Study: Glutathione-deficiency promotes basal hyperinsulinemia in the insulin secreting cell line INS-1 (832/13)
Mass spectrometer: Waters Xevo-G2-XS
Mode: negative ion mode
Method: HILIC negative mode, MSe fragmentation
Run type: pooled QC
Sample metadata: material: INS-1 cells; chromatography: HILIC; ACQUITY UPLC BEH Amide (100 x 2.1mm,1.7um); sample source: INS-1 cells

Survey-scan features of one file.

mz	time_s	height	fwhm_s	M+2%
807.504	192	1.0e5	10	-
298.070	193	1.8e5	6	31
352.130	197	1.8e5	4	-
514.284	199	1.2e5	4	-
449.310	200	2.0e5	3	-
239.188	201	1.1e5	4	-
166.017	202	6.6e5	3	-
267.073	202	3.8e5	6	-
152.001	203	6.5e5	4	-
198.954	203	1.7e5	48	-
196.028	203	1.1e5	3	-
201.068	203	8.2e4	6	-
258.922	204	3.1e5	4	-
130.888	204	1.5e5	16	34
128.890	204	1.2e5	18	-
443.254	206	1.8e5	4	29
407.278	206	9.2e4	4	-
164.071	210	8.3e4	4	-
134.046	211	2.0e5	9	-
252.156	213	9.8e5	6	-
190.037	213	6.8e5	25	-
251.152	213	4.9e5	5	-
241.118	213	1.5e5	4	-
250.148	213	9.4e4	5	-
212.074	214	1.0e6	60	3
187.042	215	1.5e5	3	4
263.106	224	1.2e6	4	-
245.060	225	2.2e5	5	-
619.288	231	9.6e4	6	18
599.319	231	7.8e4	7	4
526.165	237	1.4e5	4	6
164.306	239	1.2e5	6	-
164.072	240	4.5e6	5	1
147.043	240	6.2e5	5	1
203.082	241	1.9e6	5	1
130.088	246	4.2e6	7	-
130.350	246	1.0e5	4	-
251.068	246	8.1e4	4	-
165.033	254	8.8e4	4	-
130.088	256	4.0e6	7	-
